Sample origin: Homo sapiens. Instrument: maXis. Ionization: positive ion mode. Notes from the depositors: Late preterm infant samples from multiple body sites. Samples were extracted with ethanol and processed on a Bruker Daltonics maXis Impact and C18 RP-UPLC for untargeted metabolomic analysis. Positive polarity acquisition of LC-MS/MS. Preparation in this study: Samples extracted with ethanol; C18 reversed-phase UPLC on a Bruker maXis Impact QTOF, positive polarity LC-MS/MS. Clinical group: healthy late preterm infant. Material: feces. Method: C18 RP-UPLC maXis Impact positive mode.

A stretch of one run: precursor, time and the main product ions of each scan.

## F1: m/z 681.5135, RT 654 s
| m/z | rel. int. |
|---|---|
| 681.5141 | 100 |
| 679.5488 | 4 |
| 401.2325 | 2 |
| 367.1469 | 3 |
| 366.1423 | 9 |
| 365.1397 | 49 |
| 338.1109 | 5 |
| 337.1086 | 30 |
| 264.2701 | 3 |

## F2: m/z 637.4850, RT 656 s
| m/z | rel. int. |
|---|---|
| 637.4855 | 100 |
| 635.5319 | 2 |
| 621.4243 | 1 |
| 563.3837 | 1 |
| 525.3390 | 1 |
| 505.3400 | 3 |
| 496.3307 | 1 |
| 467.8110 | 1 |
| 448.3001 | 1 |
| 447.2965 | 3 |
| 438.2931 | 2 |
| 409.2722 | 2 |
| 389.2538 | 2 |
| 380.2478 | 1 |
| 331.2117 | 1 |
| 313.2005 | 1 |
| 175.1342 | 2 |
| 117.0921 | 4 |
| 115.0747 | 2 |
| 108.0856 | 2 |
| 99.0800 | 1 |
| 87.0452 | 1 |

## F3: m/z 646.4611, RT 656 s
| m/z | rel. int. |
|---|---|
| 621.4196 | 81 |
| 563.3842 | 86 |
| 505.3380 | 70 |
| 496.8364 | 43 |
| 496.3327 | 56 |
| 467.3159 | 73 |
| 447.2979 | 100 |
| 438.2898 | 73 |
| 409.2680 | 64 |
| 389.2532 | 82 |
| 380.2491 | 49 |
| 351.2346 | 43 |
| 337.1077 | 93 |
| 317.1747 | 78 |
| 313.2042 | 45 |
| 261.1334 | 42 |
| 233.1792 | 40 |
| 232.1148 | 46 |
| 186.1274 | 44 |
| 175.1361 | 71 |
| 174.0736 | 43 |
| 117.0926 | 77 |

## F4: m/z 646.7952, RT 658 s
| m/z | rel. int. |
|---|---|
| 622.4248 | 35 |
| 621.4282 | 67 |
| 563.3818 | 76 |
| 539.2774 | 39 |
| 505.3410 | 92 |
| 496.3347 | 57 |
| 467.3134 | 53 |
| 448.3062 | 43 |
| 447.2961 | 96 |
| 438.2901 | 66 |
| 409.7744 | 40 |
| 409.2745 | 85 |
| 389.2558 | 100 |
| 380.2490 | 38 |
| 337.1075 | 90 |
| 317.1765 | 38 |
| 232.1168 | 79 |
| 203.0973 | 65 |
| 175.1362 | 71 |
| 174.0736 | 60 |
| 155.0811 | 46 |
| 117.0915 | 69 |

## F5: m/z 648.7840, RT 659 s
| m/z | rel. int. |
|---|---|
| 648.7830 | 100 |
| 621.4185 | 18 |
| 563.3841 | 22 |
| 505.3424 | 12 |
| 467.3124 | 10 |
| 447.2959 | 23 |
| 438.2944 | 15 |
| 409.2729 | 14 |
| 389.2569 | 13 |
| 380.2509 | 15 |
| 337.1086 | 18 |
| 313.2032 | 10 |
| 261.1367 | 11 |
| 249.0663 | 15 |
| 233.1146 | 9 |
| 232.1174 | 13 |
| 203.0953 | 14 |
| 175.1330 | 11 |
| 175.0731 | 11 |
| 174.0740 | 11 |
| 117.0919 | 13 |
| 99.0815 | 10 |

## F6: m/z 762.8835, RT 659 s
| m/z | rel. int. |
|---|---|
| 737.5117 | 78 |
| 679.4630 | 98 |
| 563.3880 | 62 |
| 554.3770 | 81 |
| 525.3565 | 72 |
| 505.3379 | 62 |
| 496.8381 | 70 |
| 496.3381 | 80 |
| 467.8205 | 69 |
| 467.3166 | 100 |
| 447.2987 | 73 |
| 438.7933 | 67 |
| 438.2877 | 94 |
| 409.2749 | 68 |
| 389.2557 | 83 |
| 380.2518 | 53 |
| 232.1156 | 99 |
| 186.1275 | 52 |
| 175.1345 | 85 |
| 157.1237 | 50 |
| 117.0917 | 100 |
| 99.0801 | 59 |

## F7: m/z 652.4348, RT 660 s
| m/z | rel. int. |
|---|---|
| 649.4532 | 50 |
| 649.1176 | 62 |
| 648.7840 | 58 |
| 621.4276 | 32 |
| 597.3224 | 18 |
| 563.3834 | 32 |
| 539.2747 | 28 |
| 505.3375 | 33 |
| 481.2331 | 19 |
| 389.2506 | 18 |
| 365.1496 | 19 |
| 337.1082 | 100 |
| 307.1059 | 32 |
| 261.1386 | 25 |
| 249.0670 | 31 |
| 247.0519 | 19 |
| 233.1133 | 21 |
| 232.1168 | 42 |
| 209.0338 | 26 |
| 203.0941 | 37 |
| 175.0732 | 21 |
| 174.0749 | 60 |

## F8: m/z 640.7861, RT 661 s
| m/z | rel. int. |
|---|---|
| 638.4893 | 60 |
| 637.4823 | 100 |
| 621.4254 | 24 |
| 563.3793 | 22 |
| 525.3526 | 11 |
| 505.3397 | 29 |
| 496.3348 | 18 |
| 467.3115 | 20 |
| 448.3005 | 13 |
| 447.2974 | 38 |
| 438.2900 | 26 |
| 409.2724 | 21 |
| 389.2571 | 31 |
| 380.2522 | 17 |
| 371.2425 | 13 |
| 351.2280 | 11 |
| 331.2130 | 15 |
| 233.1754 | 12 |
| 175.1355 | 17 |
| 157.1253 | 11 |
| 117.0919 | 25 |
| 108.0872 | 12 |

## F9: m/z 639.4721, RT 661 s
| m/z | rel. int. |
|---|---|
| 637.4843 | 100 |
| 621.4221 | 11 |
| 563.3780 | 17 |
| 525.3559 | 9 |
| 505.3386 | 22 |
| 496.8347 | 8 |
| 496.3321 | 8 |
| 467.3142 | 14 |
| 447.2970 | 33 |
| 438.7935 | 13 |
| 438.2938 | 15 |
| 409.2714 | 13 |
| 389.2563 | 19 |
| 380.2505 | 12 |
| 351.2289 | 9 |
| 313.2037 | 9 |
| 233.1792 | 8 |
| 186.1269 | 7 |
| 175.1362 | 13 |
| 157.1043 | 9 |
| 117.0920 | 25 |
| 108.0869 | 8 |

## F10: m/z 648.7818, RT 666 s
| m/z | rel. int. |
|---|---|
| 648.7838 | 100 |
| 621.4217 | 19 |
| 563.3835 | 17 |
| 525.3544 | 9 |
| 505.3375 | 20 |
| 496.3339 | 7 |
| 447.2960 | 21 |
| 438.7965 | 9 |
| 438.2925 | 9 |
| 389.2551 | 17 |
| 380.2523 | 9 |
| 351.2269 | 9 |
| 337.1067 | 38 |
| 307.1098 | 8 |
| 261.1393 | 9 |
| 249.0668 | 11 |
| 232.1168 | 13 |
| 204.0923 | 7 |
| 203.0975 | 10 |
| 175.1365 | 9 |
| 174.0740 | 10 |
| 117.0926 | 12 |

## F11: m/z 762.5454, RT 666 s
| m/z | rel. int. |
|---|---|
| 737.5067 | 71 |
| 679.4614 | 60 |
| 622.4334 | 40 |
| 621.4283 | 61 |
| 563.3778 | 59 |
| 525.3474 | 53 |
| 505.3338 | 64 |
| 496.8349 | 57 |
| 496.3381 | 58 |
| 467.8154 | 68 |
| 467.3132 | 63 |
| 447.3005 | 100 |
| 438.7968 | 46 |
| 438.2944 | 85 |
| 409.2752 | 54 |
| 389.2568 | 72 |
| 380.2511 | 64 |
| 175.1347 | 78 |
| 157.1217 | 47 |
| 117.0907 | 93 |
| 108.0879 | 56 |
| 99.0813 | 61 |

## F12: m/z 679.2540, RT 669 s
| m/z | rel. int. |
|---|---|
| 367.1500 | 4 |
| 366.1421 | 24 |
| 365.1395 | 100 |
| 365.0896 | 4 |
| 338.1141 | 11 |
| 337.1075 | 55 |
| 264.2700 | 7 |

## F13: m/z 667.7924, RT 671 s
| m/z | rel. int. |
|---|---|
| 667.7946 | 100 |
| 665.5356 | 13 |
| 621.4206 | 10 |
| 597.3237 | 5 |
| 563.3839 | 11 |
| 525.3564 | 9 |
| 505.3426 | 11 |
| 467.3155 | 11 |
| 447.2976 | 13 |
| 438.7977 | 6 |
| 438.2961 | 9 |
| 409.2710 | 10 |
| 389.2563 | 14 |
| 365.1431 | 6 |
| 339.2930 | 5 |
| 313.2032 | 6 |
| 261.1406 | 5 |
| 232.1172 | 6 |
| 203.0950 | 7 |
| 155.0811 | 5 |
| 117.0902 | 7 |
| 115.0763 | 7 |

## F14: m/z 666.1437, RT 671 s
| m/z | rel. int. |
|---|---|
| 622.4361 | 30 |
| 621.4210 | 55 |
| 563.3792 | 56 |
| 554.3786 | 30 |
| 525.3540 | 34 |
| 505.3437 | 67 |
| 496.3354 | 34 |
| 467.3167 | 33 |
| 447.2960 | 100 |
| 438.7916 | 33 |
| 438.2926 | 39 |
| 409.2729 | 43 |
| 389.2548 | 52 |
| 380.2494 | 40 |
| 371.2456 | 41 |
| 365.1400 | 30 |
| 261.1376 | 30 |
| 233.1778 | 29 |
| 175.1366 | 41 |
| 174.0744 | 31 |
| 117.0923 | 61 |
| 115.0767 | 34 |

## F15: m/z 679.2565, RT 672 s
| m/z | rel. int. |
|---|---|
| 367.1482 | 4 |
| 366.1422 | 19 |
| 365.1393 | 100 |
| 338.1132 | 12 |
| 337.1076 | 55 |
| 264.2686 | 4 |

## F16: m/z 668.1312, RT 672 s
| m/z | rel. int. |
|---|---|
| 668.1285 | 100 |
| 665.5347 | 6 |
| 622.4292 | 7 |
| 621.4265 | 15 |
| 563.3806 | 16 |
| 525.3596 | 7 |
| 505.3394 | 15 |
| 496.3356 | 13 |
| 467.3122 | 15 |
| 448.2971 | 6 |
| 447.2949 | 14 |
| 438.2948 | 18 |
| 423.1918 | 7 |
| 409.7712 | 6 |
| 409.2725 | 19 |
| 389.2530 | 13 |
| 380.2510 | 12 |
| 371.2469 | 8 |
| 351.2313 | 9 |
| 174.0745 | 9 |
| 157.1059 | 8 |
| 117.0916 | 15 |

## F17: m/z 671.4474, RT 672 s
| m/z | rel. int. |
|---|---|
| 669.1343 | 16 |
| 668.7941 | 25 |
| 668.4668 | 69 |
| 668.1309 | 96 |
| 667.7944 | 100 |
| 667.4601 | 7 |
| 621.4234 | 11 |
| 597.3188 | 7 |
| 563.3792 | 16 |
| 481.2342 | 7 |
| 447.2953 | 8 |
| 423.1916 | 11 |
| 389.2503 | 7 |
| 365.1506 | 8 |
| 307.1039 | 7 |
| 261.1440 | 10 |
| 249.0605 | 9 |
| 247.0502 | 9 |
| 232.1177 | 11 |
| 209.0351 | 8 |
| 203.0957 | 11 |
| 174.0744 | 12 |

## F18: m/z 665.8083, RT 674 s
| m/z | rel. int. |
|---|---|
| 621.4233 | 74 |
| 564.3823 | 31 |
| 563.3774 | 62 |
| 525.8563 | 33 |
| 525.3597 | 41 |
| 505.3406 | 70 |
| 496.8340 | 31 |
| 496.3352 | 61 |
| 467.8128 | 35 |
| 467.3152 | 52 |
| 447.2960 | 100 |
| 438.2929 | 49 |
| 409.2718 | 72 |
| 389.2527 | 75 |
| 380.2513 | 51 |
| 351.2311 | 56 |
| 233.1771 | 31 |
| 186.1264 | 36 |
| 175.1360 | 76 |
| 157.1058 | 39 |
| 117.0924 | 81 |
| 99.0812 | 31 |

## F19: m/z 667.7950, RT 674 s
| m/z | rel. int. |
|---|---|
| 667.7950 | 100 |
| 621.4243 | 8 |
| 564.3859 | 4 |
| 563.3807 | 7 |
| 525.3592 | 5 |
| 505.3391 | 9 |
| 496.3354 | 5 |
| 467.3111 | 7 |
| 448.3024 | 5 |
| 447.2985 | 10 |
| 438.2917 | 10 |
| 409.7757 | 4 |
| 409.2712 | 8 |
| 389.2532 | 11 |
| 380.2495 | 6 |
| 351.2288 | 4 |
| 313.2022 | 4 |
| 233.1762 | 5 |
| 232.1161 | 5 |
| 186.1274 | 5 |
| 175.1356 | 5 |
| 117.0919 | 8 |

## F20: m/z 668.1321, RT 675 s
| m/z | rel. int. |
|---|---|
| 668.1299 | 100 |
| 622.4254 | 6 |
| 621.4210 | 11 |
| 563.3824 | 9 |
| 554.3762 | 5 |
| 525.3541 | 7 |
| 505.3381 | 10 |
| 496.3336 | 8 |
| 467.8159 | 7 |
| 467.3125 | 10 |
| 447.2968 | 17 |
| 438.2936 | 14 |
| 409.2697 | 12 |
| 389.2565 | 12 |
| 380.2484 | 10 |
| 351.2269 | 5 |
| 331.2115 | 6 |
| 313.2036 | 8 |
| 186.1270 | 6 |
| 175.1355 | 8 |
| 174.0763 | 6 |
| 117.0917 | 12 |

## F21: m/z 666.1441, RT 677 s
| m/z | rel. int. |
|---|---|
| 622.4255 | 35 |
| 621.4271 | 81 |
| 563.3820 | 81 |
| 525.3519 | 45 |
| 505.3384 | 99 |
| 496.3329 | 47 |
| 467.8146 | 41 |
| 467.3115 | 65 |
| 447.3003 | 90 |
| 438.2932 | 70 |
| 409.2733 | 86 |
| 389.2544 | 100 |
| 380.2485 | 44 |
| 371.2488 | 39 |
| 331.2130 | 38 |
| 313.2018 | 34 |
| 261.1386 | 33 |
| 233.1779 | 46 |
| 186.1261 | 51 |
| 175.1352 | 64 |
| 157.1061 | 34 |
| 117.0920 | 49 |

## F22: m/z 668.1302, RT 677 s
| m/z | rel. int. |
|---|---|
| 668.1303 | 100 |
| 622.4238 | 5 |
| 621.4230 | 13 |
| 563.3813 | 10 |
| 525.8568 | 4 |
| 505.3398 | 10 |
| 496.3365 | 7 |
| 467.8145 | 6 |
| 467.3119 | 10 |
| 447.2965 | 16 |
| 438.7947 | 6 |
| 438.2928 | 13 |
| 409.7708 | 5 |
| 409.2726 | 13 |
| 389.2544 | 12 |
| 380.2487 | 6 |
| 371.2452 | 5 |
| 351.2285 | 6 |
| 313.2011 | 5 |
| 186.1272 | 5 |
| 175.1351 | 8 |
| 117.0912 | 8 |

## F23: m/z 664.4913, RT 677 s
| m/z | rel. int. |
|---|---|
| 662.5470 | 33 |
| 661.5435 | 54 |
| 621.4203 | 81 |
| 563.3801 | 55 |
| 525.8561 | 33 |
| 525.3535 | 33 |
| 505.3391 | 69 |
| 496.3356 | 47 |
| 467.8180 | 33 |
| 467.3148 | 42 |
| 447.2982 | 100 |
| 438.7933 | 32 |
| 438.2885 | 57 |
| 409.2700 | 85 |
| 389.2557 | 67 |
| 380.2487 | 36 |
| 331.2153 | 27 |
| 313.2038 | 25 |
| 233.1768 | 27 |
| 186.1263 | 45 |
| 175.1346 | 50 |
| 117.0922 | 60 |

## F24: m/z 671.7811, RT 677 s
| m/z | rel. int. |
|---|---|
| 669.1346 | 9 |
| 668.8004 | 41 |
| 668.4666 | 81 |
| 668.1309 | 100 |
| 667.7903 | 17 |
| 667.4595 | 6 |
| 621.4259 | 9 |
| 563.3781 | 11 |
| 539.2751 | 6 |
| 505.3406 | 7 |
| 447.2951 | 6 |
| 365.1483 | 7 |
| 261.1390 | 7 |
| 249.0660 | 7 |
| 247.0529 | 7 |
| 232.1184 | 7 |
| 209.0333 | 6 |
| 204.0954 | 5 |
| 203.0959 | 10 |
| 175.0708 | 6 |
| 174.0734 | 11 |
| 155.0820 | 6 |

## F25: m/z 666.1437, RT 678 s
| m/z | rel. int. |
|---|---|
| 621.4214 | 74 |
| 563.3802 | 75 |
| 525.3534 | 46 |
| 505.3374 | 93 |
| 496.3339 | 64 |
| 495.2731 | 36 |
| 467.8163 | 31 |
| 467.3141 | 50 |
| 447.2981 | 100 |
| 438.7955 | 32 |
| 438.2926 | 58 |
| 409.2699 | 55 |
| 389.2543 | 90 |
| 380.2491 | 44 |
| 351.2319 | 35 |
| 331.2106 | 38 |
| 313.2029 | 41 |
| 232.1159 | 29 |
| 186.1265 | 50 |
| 175.1344 | 58 |
| 157.1248 | 31 |
| 117.0922 | 71 |

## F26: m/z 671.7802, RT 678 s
| m/z | rel. int. |
|---|---|
| 669.4680 | 6 |
| 669.1384 | 10 |
| 668.7973 | 41 |
| 668.4628 | 78 |
| 668.1293 | 100 |
| 667.7955 | 13 |
| 621.4233 | 15 |
| 563.3848 | 10 |
| 505.3414 | 9 |
| 481.2293 | 8 |
| 423.1931 | 8 |
| 365.1486 | 10 |
| 307.1087 | 12 |
| 261.1377 | 8 |
| 249.0683 | 9 |
| 247.0509 | 7 |
| 232.1172 | 11 |
| 209.0324 | 7 |
| 203.0953 | 11 |
| 175.0721 | 8 |
| 174.0730 | 11 |
| 99.0811 | 8 |

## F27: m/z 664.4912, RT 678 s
| m/z | rel. int. |
|---|---|
| 662.5449 | 39 |
| 661.5405 | 100 |
| 621.4207 | 95 |
| 607.3925 | 62 |
| 563.3754 | 64 |
| 552.3354 | 33 |
| 551.3333 | 73 |
| 505.3353 | 73 |
| 496.3346 | 48 |
| 495.2715 | 94 |
| 467.8143 | 37 |
| 467.3144 | 55 |
| 447.2976 | 99 |
| 438.2920 | 83 |
| 409.2690 | 80 |
| 389.2538 | 79 |
| 380.2501 | 69 |
| 351.2253 | 36 |
| 313.2022 | 34 |
| 175.1347 | 64 |
| 157.1055 | 43 |
| 117.0915 | 71 |

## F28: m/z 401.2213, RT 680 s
| m/z | rel. int. |
|---|---|
| 399.3101 | 40 |
| 354.6788 | 10 |
| 354.1817 | 14 |
| 353.6808 | 29 |
| 353.1835 | 45 |
| 352.6824 | 100 |
| 345.1638 | 7 |
| 344.6636 | 14 |
| 329.0419 | 7 |
| 328.0388 | 6 |
| 325.6520 | 10 |
| 325.1531 | 9 |
| 324.6527 | 17 |
| 271.1110 | 12 |
| 266.0993 | 8 |
| 264.1052 | 28 |
| 262.0504 | 6 |
| 248.0719 | 19 |
| 191.1442 | 14 |
| 147.1170 | 21 |
| 116.9735 | 7 |
| 115.9655 | 13 |

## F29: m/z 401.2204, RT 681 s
| m/z | rel. int. |
|---|---|
| 399.3101 | 60 |
| 354.6808 | 18 |
| 354.1839 | 15 |
| 353.6812 | 54 |
| 353.1834 | 60 |
| 352.6798 | 100 |
| 345.1700 | 8 |
| 344.6614 | 13 |
| 329.0454 | 12 |
| 325.1525 | 17 |
| 297.1242 | 8 |
| 278.0863 | 9 |
| 271.1129 | 13 |
| 266.0967 | 13 |
| 264.1044 | 37 |
| 250.0716 | 12 |
| 248.0754 | 42 |
| 246.0931 | 8 |
| 208.0464 | 12 |
| 191.1456 | 21 |
| 147.1194 | 27 |
| 116.9732 | 12 |

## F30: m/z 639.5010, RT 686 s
| m/z | rel. int. |
|---|---|
| 639.4999 | 100 |
| 513.3651 | 1 |
| 339.2923 | 1 |
| 310.2806 | 1 |
| 308.2732 | 1 |
| 307.2685 | 2 |

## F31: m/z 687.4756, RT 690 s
| m/z | rel. int. |
|---|---|
| 687.4767 | 100 |
| 685.4383 | 6 |
| 684.5242 | 9 |
| 679.4684 | 14 |
| 622.4247 | 6 |
| 621.4219 | 12 |
| 563.3851 | 11 |
| 525.8555 | 5 |
| 505.3414 | 11 |
| 496.3334 | 13 |
| 467.3115 | 14 |
| 447.2981 | 22 |
| 438.2920 | 9 |
| 409.2712 | 13 |
| 389.2532 | 11 |
| 380.2522 | 7 |
| 371.2404 | 5 |
| 313.2018 | 6 |
| 233.1795 | 6 |
| 186.1270 | 6 |
| 175.1359 | 10 |
| 117.0919 | 6 |

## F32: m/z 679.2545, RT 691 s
| m/z | rel. int. |
|---|---|
| 621.4144 | 7 |
| 563.3836 | 7 |
| 554.3807 | 5 |
| 525.3592 | 5 |
| 505.3394 | 10 |
| 467.3137 | 8 |
| 447.2940 | 17 |
| 438.7943 | 5 |
| 438.2914 | 11 |
| 409.2744 | 9 |
| 389.2567 | 10 |
| 366.1437 | 27 |
| 365.1390 | 100 |
| 342.2239 | 7 |
| 338.1118 | 12 |
| 337.1082 | 51 |
| 331.2150 | 6 |
| 313.2018 | 6 |
| 309.2782 | 6 |
| 175.1344 | 8 |
| 117.0918 | 12 |
| 99.0834 | 4 |

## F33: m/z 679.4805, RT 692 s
| m/z | rel. int. |
|---|---|
| 621.4250 | 11 |
| 563.3782 | 9 |
| 525.3531 | 7 |
| 505.3353 | 12 |
| 496.3393 | 8 |
| 467.8195 | 7 |
| 467.3098 | 9 |
| 447.2972 | 15 |
| 438.7923 | 8 |
| 438.2885 | 11 |
| 409.7716 | 7 |
| 409.2708 | 13 |
| 389.2557 | 17 |
| 380.2485 | 13 |
| 366.1428 | 23 |
| 365.1404 | 100 |
| 338.1104 | 12 |
| 337.1072 | 44 |
| 233.1786 | 8 |
| 186.1270 | 7 |
| 175.1349 | 10 |
| 117.0915 | 19 |

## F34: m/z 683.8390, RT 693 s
| m/z | rel. int. |
|---|---|
| 679.4617 | 85 |
| 621.4247 | 51 |
| 563.3804 | 37 |
| 525.3561 | 55 |
| 505.3410 | 69 |
| 496.8354 | 44 |
| 496.3317 | 36 |
| 467.8131 | 36 |
| 467.3143 | 75 |
| 447.2959 | 88 |
| 438.2914 | 75 |
| 409.2726 | 62 |
| 389.2539 | 85 |
| 380.2514 | 40 |
| 366.1446 | 36 |
| 365.1404 | 39 |
| 351.2298 | 40 |
| 313.2010 | 36 |
| 233.1772 | 33 |
| 175.1353 | 46 |
| 157.1033 | 33 |
| 117.0923 | 100 |

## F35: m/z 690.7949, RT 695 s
| m/z | rel. int. |
|---|---|
| 688.4813 | 7 |
| 688.1476 | 25 |
| 687.8123 | 59 |
| 687.4772 | 98 |
| 687.1423 | 100 |
| 686.8101 | 9 |
| 679.4696 | 4 |
| 249.0643 | 3 |
| 232.1166 | 3 |
| 174.0742 | 6 |

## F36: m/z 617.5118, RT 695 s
| m/z | rel. int. |
|---|---|
| 617.5161 | 100 |
| 615.5651 | 3 |
| 615.4984 | 3 |
| 558.0180 | 13 |
| 540.0113 | 30 |
| 477.9896 | 14 |
| 475.9948 | 6 |
| 457.9857 | 2 |
| 455.9885 | 9 |
| 415.9780 | 4 |
| 413.9792 | 4 |
| 393.9723 | 6 |
| 351.9610 | 4 |
| 349.9681 | 2 |
| 331.9577 | 4 |
| 290.9308 | 3 |
| 287.9489 | 2 |
| 254.2591 | 2 |
| 236.2389 | 3 |
| 115.9641 | 3 |

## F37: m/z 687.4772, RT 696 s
| m/z | rel. int. |
|---|---|
| 687.4767 | 100 |
| 679.4628 | 11 |
| 621.4207 | 10 |
| 563.3777 | 8 |
| 554.3806 | 5 |
| 525.3575 | 6 |
| 505.3383 | 8 |
| 496.8367 | 6 |
| 496.3354 | 8 |
| 467.8170 | 5 |
| 467.3134 | 10 |
| 447.2967 | 10 |
| 438.7948 | 5 |
| 438.2910 | 11 |
| 409.7746 | 6 |
| 409.2680 | 10 |
| 389.2560 | 9 |
| 380.2477 | 6 |
| 351.2270 | 5 |
| 186.1254 | 4 |
| 175.1357 | 5 |
| 117.0919 | 7 |

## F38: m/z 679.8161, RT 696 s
| m/z | rel. int. |
|---|---|
| 621.4211 | 13 |
| 563.3814 | 9 |
| 525.3582 | 10 |
| 505.3389 | 17 |
| 496.3351 | 10 |
| 467.8117 | 9 |
| 467.3150 | 13 |
| 447.2979 | 27 |
| 438.2952 | 14 |
| 409.2704 | 14 |
| 389.2530 | 16 |
| 380.2507 | 13 |
| 371.2429 | 8 |
| 366.1435 | 26 |
| 365.1393 | 100 |
| 338.1117 | 7 |
| 337.1089 | 46 |
| 233.1785 | 11 |
| 186.1267 | 7 |
| 175.1362 | 15 |
| 157.1070 | 8 |
| 117.0911 | 15 |

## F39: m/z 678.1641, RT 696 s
| m/z | rel. int. |
|---|---|
| 621.4296 | 9 |
| 563.3812 | 13 |
| 505.3369 | 19 |
| 496.8370 | 7 |
| 496.3363 | 16 |
| 467.8163 | 7 |
| 467.3150 | 17 |
| 447.2955 | 22 |
| 438.7956 | 8 |
| 438.2912 | 13 |
| 409.7709 | 8 |
| 409.2668 | 17 |
| 389.2529 | 16 |
| 380.2499 | 9 |
| 366.1443 | 17 |
| 365.1396 | 100 |
| 351.2282 | 10 |
| 338.1128 | 7 |
| 337.1068 | 53 |
| 186.1248 | 8 |
| 175.1357 | 15 |
| 117.0926 | 18 |

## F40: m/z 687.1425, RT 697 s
| m/z | rel. int. |
|---|---|
| 687.1415 | 100 |
| 679.4645 | 8 |
| 622.4296 | 3 |
| 621.4225 | 6 |
| 563.3787 | 6 |
| 554.3788 | 3 |
| 525.8530 | 3 |
| 525.3568 | 5 |
| 505.3378 | 7 |
| 496.3367 | 5 |
| 467.8152 | 4 |
| 467.3143 | 5 |
| 447.2951 | 8 |
| 438.7932 | 4 |
| 438.2920 | 6 |
| 409.2711 | 8 |
| 389.2523 | 7 |
| 380.2499 | 5 |
| 371.2444 | 3 |
| 313.2014 | 3 |
| 175.1361 | 3 |
| 117.0916 | 6 |

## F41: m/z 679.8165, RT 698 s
| m/z | rel. int. |
|---|---|
| 621.4206 | 18 |
| 583.3956 | 9 |
| 563.3781 | 16 |
| 505.3430 | 18 |
| 496.3318 | 17 |
| 467.8159 | 12 |
| 467.3130 | 24 |
| 447.2967 | 25 |
| 438.7944 | 10 |
| 438.2917 | 15 |
| 409.2719 | 13 |
| 389.2523 | 18 |
| 380.7527 | 10 |
| 366.1436 | 25 |
| 365.1379 | 100 |
| 337.1072 | 51 |
| 331.2124 | 10 |
| 233.1780 | 9 |
| 186.1280 | 9 |
| 175.1368 | 15 |
| 157.1232 | 15 |
| 117.0910 | 22 |

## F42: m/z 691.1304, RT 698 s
| m/z | rel. int. |
|---|---|
| 688.4759 | 8 |
| 688.1456 | 36 |
| 687.8109 | 79 |
| 687.5662 | 4 |
| 687.4777 | 100 |
| 687.1418 | 16 |
| 679.4539 | 4 |
| 621.4218 | 9 |
| 563.3824 | 4 |
| 539.2753 | 6 |
| 505.3378 | 5 |
| 447.2953 | 5 |
| 423.1942 | 4 |
| 309.1080 | 4 |
| 307.1002 | 5 |
| 261.1412 | 5 |
| 249.0648 | 6 |
| 247.0491 | 4 |
| 232.1156 | 7 |
| 203.0961 | 10 |
| 174.0745 | 5 |
| 155.0790 | 6 |

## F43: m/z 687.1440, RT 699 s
| m/z | rel. int. |
|---|---|
| 687.1432 | 100 |
| 680.4705 | 3 |
| 679.4665 | 7 |
| 622.4231 | 3 |
| 621.4210 | 8 |
| 563.3818 | 7 |
| 525.3547 | 4 |
| 505.3355 | 7 |
| 496.8364 | 3 |
| 496.3374 | 4 |
| 467.8131 | 4 |
| 467.3157 | 6 |
| 448.3021 | 3 |
| 447.2964 | 8 |
| 438.2915 | 10 |
| 409.2729 | 6 |
| 389.2561 | 6 |
| 380.2503 | 6 |
| 313.2027 | 3 |
| 186.1265 | 3 |
| 175.1341 | 4 |
| 117.0923 | 6 |

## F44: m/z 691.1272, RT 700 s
| m/z | rel. int. |
|---|---|
| 688.8054 | 6 |
| 688.4841 | 8 |
| 688.1462 | 45 |
| 687.8080 | 92 |
| 687.4758 | 100 |
| 687.1404 | 13 |
| 679.4681 | 6 |
| 655.3586 | 5 |
| 621.4168 | 6 |
| 597.3258 | 6 |
| 563.3782 | 8 |
| 539.2747 | 5 |
| 505.3374 | 7 |
| 447.2939 | 7 |
| 365.1497 | 10 |
| 262.1371 | 5 |
| 261.1373 | 5 |
| 249.0635 | 15 |
| 232.1139 | 6 |
| 209.0343 | 6 |
| 203.0970 | 13 |
| 174.0742 | 9 |

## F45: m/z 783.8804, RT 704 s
| m/z | rel. int. |
|---|---|
| 783.8799 | 100 |
| 781.6075 | 7 |
| 738.5023 | 6 |
| 737.5060 | 8 |
| 679.4600 | 12 |
| 641.9359 | 6 |
| 621.4234 | 8 |
| 583.3958 | 7 |
| 563.3819 | 7 |
| 525.3590 | 13 |
| 496.3411 | 6 |
| 467.8135 | 10 |
| 467.3136 | 8 |
| 447.2975 | 11 |
| 438.7939 | 6 |
| 438.2936 | 17 |
| 409.2690 | 16 |
| 389.2513 | 8 |
| 380.2519 | 8 |
| 175.1359 | 9 |
| 157.1052 | 8 |
| 117.0914 | 7 |

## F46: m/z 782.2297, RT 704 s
| m/z | rel. int. |
|---|---|
| 737.5091 | 60 |
| 679.4647 | 34 |
| 641.4426 | 39 |
| 612.4174 | 33 |
| 554.3832 | 33 |
| 525.8527 | 44 |
| 525.3547 | 58 |
| 505.3351 | 67 |
| 496.8438 | 39 |
| 496.3402 | 100 |
| 467.3106 | 99 |
| 447.2957 | 53 |
| 438.2889 | 67 |
| 409.2695 | 90 |
| 389.2560 | 41 |
| 380.7534 | 34 |
| 313.2025 | 38 |
| 233.1750 | 49 |
| 186.1278 | 43 |
| 175.1334 | 75 |
| 157.1237 | 51 |
| 157.1071 | 35 |

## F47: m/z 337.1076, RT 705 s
| m/z | rel. int. |
|---|---|
| 337.1064 | 100 |
| 335.1875 | 12 |

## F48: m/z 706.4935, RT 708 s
| m/z | rel. int. |
|---|---|
| 706.4910 | 100 |
| 679.4632 | 4 |
| 621.4233 | 6 |
| 563.3770 | 5 |
| 554.3748 | 5 |
| 525.3564 | 6 |
| 505.3381 | 5 |
| 496.3300 | 4 |
| 467.3143 | 4 |
| 447.2965 | 8 |
| 445.2820 | 3 |
| 438.2956 | 5 |
| 409.2721 | 6 |
| 389.2571 | 4 |
| 380.2486 | 6 |
| 366.1437 | 18 |
| 365.1389 | 83 |
| 313.1987 | 4 |
| 186.1238 | 4 |
| 175.1305 | 3 |
| 117.0929 | 5 |
| 115.0765 | 4 |

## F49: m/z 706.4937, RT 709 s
| m/z | rel. int. |
|---|---|
| 706.4896 | 100 |
| 679.4656 | 8 |
| 621.4147 | 5 |
| 583.9016 | 3 |
| 563.3832 | 4 |
| 554.3734 | 3 |
| 525.3535 | 5 |
| 505.3366 | 8 |
| 496.8303 | 3 |
| 496.3320 | 6 |
| 467.3147 | 4 |
| 447.2972 | 5 |
| 438.7932 | 4 |
| 438.2946 | 9 |
| 409.2714 | 4 |
| 389.2571 | 7 |
| 380.2458 | 4 |
| 366.1418 | 12 |
| 365.1401 | 66 |
| 233.1750 | 3 |
| 175.1359 | 6 |
| 117.0928 | 5 |

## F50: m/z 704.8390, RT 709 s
| m/z | rel. int. |
|---|---|
| 679.4623 | 14 |
| 621.4233 | 14 |
| 563.3792 | 11 |
| 554.3768 | 7 |
| 525.3549 | 9 |
| 505.3355 | 13 |
| 496.8370 | 8 |
| 496.3340 | 8 |
| 467.8161 | 7 |
| 467.3107 | 11 |
| 447.2975 | 16 |
| 438.7927 | 10 |
| 438.2903 | 8 |
| 409.2720 | 9 |
| 389.2528 | 16 |
| 380.2484 | 11 |
| 366.1412 | 14 |
| 365.1386 | 100 |
| 309.2820 | 7 |
| 186.1264 | 8 |
| 175.1328 | 12 |
| 117.0919 | 16 |

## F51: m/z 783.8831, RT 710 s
| m/z | rel. int. |
|---|---|
| 783.8773 | 100 |
| 737.5115 | 7 |
| 679.4639 | 8 |
| 621.4233 | 8 |
| 612.4257 | 8 |
| 583.4012 | 7 |
| 554.3767 | 7 |
| 525.8540 | 6 |
| 525.3558 | 9 |
| 505.3406 | 9 |
| 496.8379 | 8 |
| 496.3356 | 7 |
| 467.8142 | 7 |
| 467.3141 | 15 |
| 447.2963 | 10 |
| 438.2924 | 13 |
| 409.2665 | 12 |
| 389.2566 | 9 |
| 233.1805 | 7 |
| 186.1266 | 9 |
| 175.1365 | 7 |
| 117.0905 | 8 |

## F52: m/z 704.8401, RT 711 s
| m/z | rel. int. |
|---|---|
| 679.4621 | 15 |
| 621.4199 | 15 |
| 563.3802 | 12 |
| 554.3807 | 8 |
| 525.3530 | 11 |
| 505.3380 | 18 |
| 496.8327 | 10 |
| 496.3344 | 12 |
| 467.3132 | 16 |
| 447.2966 | 19 |
| 438.7939 | 9 |
| 438.2889 | 19 |
| 409.2703 | 17 |
| 389.2523 | 16 |
| 380.2440 | 11 |
| 366.1434 | 14 |
| 365.1378 | 100 |
| 309.2801 | 12 |
| 215.1468 | 10 |
| 186.1276 | 8 |
| 175.1325 | 12 |
| 117.0921 | 12 |

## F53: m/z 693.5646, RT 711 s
| m/z | rel. int. |
|---|---|
| 693.5674 | 100 |
| 679.4626 | 3 |
| 621.4284 | 3 |
| 563.3845 | 2 |
| 505.3399 | 3 |
| 447.2997 | 6 |
| 389.2521 | 3 |
| 310.2867 | 3 |
| 309.2800 | 2 |
| 291.2191 | 2 |
| 175.1321 | 3 |
| 117.0929 | 8 |
| 115.9660 | 2 |
| 108.0853 | 3 |

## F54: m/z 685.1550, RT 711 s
| m/z | rel. int. |
|---|---|
| 683.5661 | 25 |
| 682.5698 | 92 |
| 682.4366 | 12 |
| 681.5682 | 100 |
| 679.4670 | 14 |
| 583.3914 | 16 |
| 563.3836 | 16 |
| 496.3280 | 13 |
| 447.2983 | 14 |
| 438.2899 | 14 |
| 409.2742 | 18 |
| 389.2529 | 20 |
| 351.2299 | 17 |
| 310.2839 | 18 |
| 309.2817 | 94 |
| 175.1339 | 16 |
| 117.0926 | 16 |
| 115.9654 | 17 |

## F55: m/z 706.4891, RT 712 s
| m/z | rel. int. |
|---|---|
| 706.4894 | 100 |
| 679.4669 | 5 |
| 621.4199 | 6 |
| 563.3790 | 5 |
| 554.3712 | 4 |
| 525.8568 | 3 |
| 525.3565 | 4 |
| 505.3397 | 7 |
| 496.8325 | 3 |
| 496.3303 | 5 |
| 467.8172 | 3 |
| 467.3131 | 7 |
| 447.2979 | 7 |
| 438.7914 | 4 |
| 438.2924 | 8 |
| 409.2680 | 8 |
| 389.2517 | 6 |
| 380.2502 | 6 |
| 366.1434 | 5 |
| 365.1395 | 39 |
| 157.1237 | 3 |
| 117.0907 | 3 |

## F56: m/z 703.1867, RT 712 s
| m/z | rel. int. |
|---|---|
| 679.4646 | 37 |
| 621.4204 | 22 |
| 563.3807 | 32 |
| 554.3759 | 22 |
| 525.3541 | 29 |
| 505.3387 | 37 |
| 496.3347 | 34 |
| 467.8123 | 21 |
| 467.3113 | 27 |
| 447.2942 | 44 |
| 438.7903 | 27 |
| 438.2881 | 38 |
| 409.2668 | 52 |
| 389.2520 | 33 |
| 380.2487 | 25 |
| 365.1394 | 100 |
| 351.2272 | 20 |
| 233.1759 | 20 |
| 215.1471 | 18 |
| 175.1342 | 28 |
| 117.0923 | 24 |
| 99.0798 | 18 |

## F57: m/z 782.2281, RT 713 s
| m/z | rel. int. |
|---|---|
| 737.5085 | 62 |
| 679.4559 | 44 |
| 621.4183 | 36 |
| 612.4122 | 34 |
| 583.9033 | 37 |
| 554.3746 | 49 |
| 525.3491 | 41 |
| 497.3383 | 32 |
| 496.8361 | 41 |
| 496.3308 | 66 |
| 467.8138 | 46 |
| 467.3191 | 100 |
| 447.2987 | 56 |
| 438.7954 | 42 |
| 438.2946 | 70 |
| 409.2706 | 43 |
| 389.2525 | 35 |
| 380.2467 | 41 |
| 273.1868 | 50 |
| 186.1266 | 38 |
| 117.0920 | 97 |
| 99.0808 | 35 |

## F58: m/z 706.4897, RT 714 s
| m/z | rel. int. |
|---|---|
| 706.4896 | 100 |
| 679.4625 | 4 |
| 621.4155 | 5 |
| 583.4027 | 3 |
| 563.3777 | 3 |
| 525.3557 | 4 |
| 505.3371 | 6 |
| 496.3323 | 5 |
| 467.8157 | 3 |
| 467.3126 | 6 |
| 447.2950 | 8 |
| 438.7908 | 4 |
| 438.2939 | 6 |
| 409.2695 | 7 |
| 389.2556 | 4 |
| 380.2511 | 4 |
| 366.1416 | 6 |
| 365.1397 | 23 |
| 313.2020 | 3 |
| 186.1259 | 4 |
| 175.1347 | 4 |
| 117.0931 | 4 |

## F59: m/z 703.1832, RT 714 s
| m/z | rel. int. |
|---|---|
| 679.4623 | 52 |
| 621.4201 | 36 |
| 563.3796 | 31 |
| 554.3768 | 22 |
| 525.3580 | 25 |
| 505.3369 | 45 |
| 496.8374 | 26 |
| 496.3347 | 35 |
| 467.8147 | 28 |
| 467.3100 | 47 |
| 447.2953 | 50 |
| 438.7907 | 31 |
| 438.2935 | 65 |
| 409.2711 | 52 |
| 389.2530 | 39 |
| 380.2485 | 31 |
| 371.2430 | 21 |
| 365.1394 | 100 |
| 309.2820 | 21 |
| 233.1747 | 20 |
| 175.1338 | 31 |
| 117.0913 | 35 |

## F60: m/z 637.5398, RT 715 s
| m/z | rel. int. |
|---|---|
| 637.5405 | 100 |
| 283.2637 | 2 |

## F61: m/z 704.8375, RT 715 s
| m/z | rel. int. |
|---|---|
| 679.4614 | 46 |
| 621.4213 | 34 |
| 563.3795 | 36 |
| 554.3712 | 17 |
| 525.3507 | 30 |
| 505.3381 | 35 |
| 496.3345 | 36 |
| 467.8122 | 22 |
| 467.3119 | 38 |
| 447.2942 | 41 |
| 438.7936 | 20 |
| 438.2913 | 55 |
| 409.2707 | 52 |
| 389.2545 | 33 |
| 380.2503 | 29 |
| 365.1374 | 100 |
| 351.2310 | 20 |
| 309.2825 | 17 |
| 233.1782 | 20 |
| 186.1260 | 18 |
| 175.1338 | 20 |
| 117.0913 | 30 |

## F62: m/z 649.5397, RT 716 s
| m/z | rel. int. |
|---|---|
| 649.5408 | 100 |
| 633.6414 | 1 |
| 632.6424 | 2 |
| 339.1131 | 1 |
| 338.1100 | 5 |
| 337.1069 | 26 |
| 310.2867 | 1 |
| 309.2807 | 1 |
| 283.2819 | 1 |
| 282.2822 | 4 |
| 265.2727 | 2 |
| 264.2705 | 20 |
| 252.2688 | 2 |

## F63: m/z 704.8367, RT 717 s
| m/z | rel. int. |
|---|---|
| 679.4631 | 43 |
| 621.4201 | 32 |
| 563.3768 | 36 |
| 554.3730 | 19 |
| 525.3534 | 35 |
| 505.3351 | 29 |
| 496.8331 | 20 |
| 496.3304 | 36 |
| 467.3136 | 42 |
| 447.2949 | 52 |
| 438.7880 | 22 |
| 438.2897 | 48 |
| 409.2689 | 52 |
| 389.2519 | 34 |
| 380.2489 | 26 |
| 366.1416 | 19 |
| 365.1390 | 100 |
| 313.2016 | 22 |
| 309.2840 | 18 |
| 186.1270 | 21 |
| 175.1331 | 25 |
| 117.0915 | 29 |
